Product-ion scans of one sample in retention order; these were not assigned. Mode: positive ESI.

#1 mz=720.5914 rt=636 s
<moz>97.0997 201.1615 397.2723 562.4708 578.5159 579.5230</moz>
<I>61 38 25 50 90 100</I>

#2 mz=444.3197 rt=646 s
<moz>83.0823 121.0631 347.3138</moz>
<I>23 100 64</I>

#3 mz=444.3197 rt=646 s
<moz>138.0585 191.1040 427.2580</moz>
<I>38 59 100</I>

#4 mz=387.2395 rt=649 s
<moz>85.0273 91.0539 282.3139 296.3297</moz>
<I>3 83 3 100</I>

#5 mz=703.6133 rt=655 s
<moz>106.9978 121.0509 133.0867 143.0132 145.0174 177.1129 379.2936 415.2510 415.3082 416.3082 430.3006 476.2459 686.5984 687.5054</moz>
<I>23 22 26 19 15 19 10 8 26 10 16 17 100 16</I>

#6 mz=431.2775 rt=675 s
<moz>73.0645 89.0609 129.0713 161.1168 175.1118 249.1486 253.1205 307.1744 311.2474 346.1685 396.1271</moz>
<I>40 23 22 14 100 20 24 11 5 9 9</I>

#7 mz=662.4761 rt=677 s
<moz>81.0298 89.0584 100.1169 135.0808 164.1497 270.3095 298.3434 406.0294 419.2251 439.2032 495.2678 551.3307 607.3918</moz>
<I>2 3 10 4 6 7 9 5 7 10 80 100 100</I>

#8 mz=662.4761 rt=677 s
<moz>100.1101 199.0784 327.0758 337.2697 383.1356 495.2677 551.3318 607.3915 622.3688 647.4286 647.6351</moz>
<I>5 2 5 6 10 9 40 100 2 5 4</I>

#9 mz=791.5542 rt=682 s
<moz>265.1658 269.2876 272.9826 341.3015 389.2674 509.1360 559.2903 576.3185 650.5393 651.5347 706.5907</moz>
<I>13 5 5 9 9 4 10 5 6 100 10</I>

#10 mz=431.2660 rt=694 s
<moz>73.0658 112.1218 133.0858 167.0715 169.0494 173.0952 175.1112 204.0977 235.2039 297.2209 310.1943 328.2081 415.2586</moz>
<I>11 21 10 39 14 9 100 11 22 10 17 11 3</I>

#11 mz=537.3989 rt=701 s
<moz>67.0510 73.0646 90.0611 107.0488 135.0783 161.0982 173.0928 175.1112 281.1726 283.2848 325.1047 341.1684 393.1261 537.3948</moz>
<I>23 14 10 33 70 24 23 23 100 10 14 13 17 26</I>

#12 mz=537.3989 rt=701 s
<moz>165.0558 173.0959 209.1114 271.3156 281.1738 286.3058 381.2054 417.2276 504.1078 521.3055 537.3928</moz>
<I>5 22 12 11 100 6 8 11 9 21 35</I>

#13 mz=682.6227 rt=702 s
<moz>85.1004 89.0060 115.0212 143.0153 152.1068 161.0337 270.3126 337.2812 361.2705 413.3045</moz>
<I>10 31 83 100 5 4 7 8 5 10</I>

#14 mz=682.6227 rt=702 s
<moz>71.0857 87.0246 115.0205 143.0156 192.1120 221.0978 294.2313 343.1287 371.1600 413.3075 431.3103 477.2824 665.4589</moz>
<I>10 18 41 100 28 5 12 6 5 99 4 6 18</I>

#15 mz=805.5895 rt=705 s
<moz>86.0950 184.0730 238.1502 251.1422 434.8510 555.3749</moz>
<I>35 100 27 7 5 6</I>

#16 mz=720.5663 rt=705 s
<moz>313.2751 341.2746 387.1942 397.2789 471.2355 657.0986 705.1398</moz>
<I>13 27 18 66 47 20 100</I>

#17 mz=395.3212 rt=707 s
<moz>89.0591 133.0869 174.1093 195.1210 196.1223 239.1510 296.1050 302.1704 378.1696 379.3049</moz>
<I>100 50 18 14 6 80 5 7 6 34</I>

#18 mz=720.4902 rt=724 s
<moz>100.1143 105.0676 176.1128 369.3470 573.2853 703.7341</moz>
<I>77 100 67 40 32 73</I>

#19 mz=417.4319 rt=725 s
<moz>92.0593 135.0804 191.1035 209.1161 252.1054 305.2485 326.3028 417.4281</moz>
<I>4 7 40 6 16 5 8 100</I>

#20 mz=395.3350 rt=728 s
<moz>89.0588 90.0615 133.0858 151.0948 177.1119 195.1225 239.1478 297.2088 308.0981 379.3043 381.1314</moz>
<I>100 9 90 20 4 12 95 7 15 36 3</I>

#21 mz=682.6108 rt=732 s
<moz>115.0215 143.0166 161.0251 191.1071 281.3188 346.3444 371.1613 413.3064 431.3183 535.1762 647.3447 682.6136</moz>
<I>31 69 4 6 6 6 7 100 6 5 7 9</I>

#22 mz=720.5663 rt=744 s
<moz>120.9988 177.0925 397.2796 471.2346 568.3008 639.3738 661.3838</moz>
<I>33 46 46 68 58 100 20</I>

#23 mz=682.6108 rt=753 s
<moz>89.0035 115.0202 143.0160 223.1294 316.2419 357.1467 371.1655 413.3058 455.1584 568.2994 668.9877</moz>
<I>24 28 55 27 13 16 11 100 8 12 4</I>

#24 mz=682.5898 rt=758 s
<moz>76.0743 89.0050 100.1108 115.0221 143.0159 175.1142 385.0151 413.3076 415.1849 431.3188 665.4546</moz>
<I>21 12 7 34 78 5 8 100 4 12 19</I>

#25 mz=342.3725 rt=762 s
<moz>107.0512 194.1895 279.1974 300.2918</moz>
<I>35 17 100 28</I>

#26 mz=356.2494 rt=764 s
<moz>100.0730 221.0929 241.1425 247.1025 251.1496 281.1764 298.3446</moz>
<I>39 76 33 82 22 21 100</I>

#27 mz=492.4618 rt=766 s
<moz>73.0638 85.1014 107.0484 121.0513 122.0668 147.0808 149.0587 150.0602</moz>
<I>9 30 100 8 16 3 9 4</I>

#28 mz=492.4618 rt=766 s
<moz>89.0602 107.0508 149.0595 214.2502 254.2466 335.2801 359.3296 419.3536 432.2229 474.2794</moz>
<I>29 100 14 17 13 15 15 35 8 6</I>

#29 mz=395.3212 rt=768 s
<moz>71.0869 85.0995 89.0593 99.1151 133.0861 151.0949 177.1101 195.1223 239.1493 378.1336 379.3033</moz>
<I>14 15 100 12 42 8 8 34 88 9 27</I>

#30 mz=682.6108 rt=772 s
<moz>87.0232 89.0052 115.0216 143.0162 183.1161 241.1492 343.1220 413.3045 444.4031</moz>
<I>12 19 61 100 11 13 5 16 4</I>

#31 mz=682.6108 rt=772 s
<moz>89.0056 97.0774 115.0198 142.8333 143.0150 161.0249 298.3466 413.3077</moz>
<I>16 6 11 14 58 4 11 100</I>

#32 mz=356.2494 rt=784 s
<moz>103.0377 103.0486 296.3282</moz>
<I>100 24 64</I>

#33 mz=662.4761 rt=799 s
<moz>100.1108 105.0700 133.0858 315.1776 495.2670 523.8977 551.3289 551.8837 607.3890 662.4667</moz>
<I>9 5 12 5 54 7 94 4 100 6</I>

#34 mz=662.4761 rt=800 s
<moz>100.1116 227.0822 367.3168 439.2032 493.5367 495.2646 523.8945 551.3292 607.3889 645.5408</moz>
<I>37 6 11 5 10 6 6 49 100 15</I>

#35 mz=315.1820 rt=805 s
<moz>241.1397 273.2610 315.1781</moz>
<I>70 89 100</I>

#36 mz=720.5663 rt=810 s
<moz>111.0798 135.0804 247.0095 397.2711 485.2287</moz>
<I>71 26 28 100 31</I>

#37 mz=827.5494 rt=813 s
<moz>645.4853 673.5151 741.4340 768.0947 769.4839</moz>
<I>20 38 11 16 100</I>

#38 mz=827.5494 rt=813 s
<moz>389.3954 607.2997 673.5197 769.4712 825.5056</moz>
<I>35 34 20 100 29</I>

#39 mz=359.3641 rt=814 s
<moz>91.0540 268.2999</moz>
<I>100 70</I>

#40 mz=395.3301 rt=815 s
<moz>89.0587 133.0853 151.0963 360.2719</moz>
<I>100 29 29 4</I>

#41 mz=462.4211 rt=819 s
<moz>296.3289 315.1042 402.3690</moz>
<I>100 34 19</I>

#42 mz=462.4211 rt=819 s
<moz>64.9797 104.9920 135.0006 299.0100 319.9870 354.3737 462.4144</moz>
<I>10 25 14 40 5 8 100</I>

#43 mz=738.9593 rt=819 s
<moz>73.0646 80.9463 184.0747 228.9835 244.9529 268.9980 270.9667 352.9742 372.9420 409.9676 434.9714 492.9734 493.2431 594.9459</moz>
<I>52 18 63 77 30 100 15 16 15 19 17 36 17 22</I>

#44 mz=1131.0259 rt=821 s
<moz>268.9972 352.0014 515.0036 516.0112 518.0096 556.9951 557.9919 638.9961 721.0027 762.9888 802.9974 907.0158 925.0152 1049.0214</moz>
<I>44 23 69 23 24 31 21 100 55 21 32 18 25 17</I>

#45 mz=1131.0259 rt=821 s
<moz>268.9949 433.0090 474.9854 544.0324 597.0094 721.0025 761.0177 843.0165 855.4835 967.0010 1007.0258 1049.0077 1102.5934 1131.0244</moz>
<I>55 33 39 37 100 48 35 76 35 34 40 33 33 39</I>

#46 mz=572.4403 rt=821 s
<moz>71.0862 80.9457 89.0572 104.9913 133.0858 135.0037 186.9926 244.9516 268.9977 284.9926 326.0572 385.0084 408.9682 409.2295</moz>
<I>29 28 20 38 13 15 88 100 85 20 8 16 9 14</I>

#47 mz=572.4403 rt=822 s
<moz>133.0856 244.9511 268.9975 273.2421 283.0472 284.9910 299.0101 326.9520 351.0008 408.9589 415.2488 433.0004 467.3576 490.9604</moz>
<I>17 64 100 15 20 20 17 19 20 72 15 25 16 45</I>

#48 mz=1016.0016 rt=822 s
<moz>104.9899 186.9917 187.9969 228.9861 268.9967 310.9162 433.0021 515.0119 556.9962 597.0058 614.0490 720.9941 736.9745 869.5075</moz>
<I>33 40 49 27 100 22 51 58 39 30 39 50 27 24</I>

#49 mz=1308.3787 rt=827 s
<moz>186.9795 268.9917 298.9961 350.9942 432.9988 515.0025 597.0023 638.9927 679.0106 761.0179 762.0220 843.0142 885.0065 925.0239</moz>
<I>11 26 13 11 15 100 65 12 44 40 16 23 13 31</I>

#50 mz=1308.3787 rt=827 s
<moz>432.9941 433.9957 515.0007 597.0045 679.0076 761.0090 843.0170 844.0148 925.0172 1007.0209 1009.0286 1050.0242 1192.5355 1196.1178</moz>
<I>32 46 100 21 50 45 70 24 34 59 36 19 37 47</I>

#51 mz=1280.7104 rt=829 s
<moz>268.9964 350.9993 433.0073 515.0049 679.0158 720.9989 735.2197 843.0243 880.1782 925.0159 925.0576 1007.0196 1089.0323 1171.0282</moz>
<I>75 25 45 47 100 18 32 61 32 34 16 26 27 27</I>

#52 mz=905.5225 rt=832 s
<moz>64.9763 104.9924 186.9968 268.9980 270.0007 392.9894 433.0031 474.9900 515.0075 516.0090 556.9955 638.9974 679.0171 720.9997</moz>
<I>10 17 14 100 15 32 75 37 57 18 52 36 12 51</I>

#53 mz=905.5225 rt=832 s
<moz>186.9961 268.9973 433.0042 515.0061 516.0066 556.9944 597.0125 638.9957 679.0125 721.0000 761.0195 803.0013 843.0162 885.0049</moz>
<I>26 88 88 100 27 27 28 30 56 67 25 38 58 30</I>

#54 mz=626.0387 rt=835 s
<moz>80.9469 104.9915 133.9828 186.9942 202.9679 228.9844 229.9859 244.9559 255.1053 268.9969 299.0085 326.9427 429.9812 512.9547</moz>
<I>15 75 14 80 11 28 11 11 11 100 15 11 11 21</I>

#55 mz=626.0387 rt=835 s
<moz>82.0724 120.0016 244.9536 268.9977 284.9709 298.0232 299.0093 303.1198 392.9894 412.2581 431.9329 490.9621 515.0063 598.0070</moz>
<I>17 20 25 100 49 26 17 13 21 14 15 27 24 14</I>

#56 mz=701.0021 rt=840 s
<moz>93.0314 104.9910 143.0149 186.9935 187.9977 228.9806 268.9984 352.9740 392.9885 393.9894 418.9833 433.0049 474.9993 598.9792</moz>
<I>39 26 16 100 39 57 60 19 71 21 22 47 28 24</I>

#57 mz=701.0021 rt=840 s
<moz>149.0568 186.9925 228.9799 268.9969 373.9816 392.9893 433.0051 474.9945 475.9988 516.0157 556.9936 638.9938 680.9855 700.9992</moz>
<I>28 25 56 100 21 43 38 48 17 16 34 21 35 15</I>

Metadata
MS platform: 6560 Q-TOF LC/MS
Study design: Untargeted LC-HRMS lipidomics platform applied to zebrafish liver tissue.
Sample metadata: run type: pooled QC
Data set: Lipidomics of zebrafish liver tissues
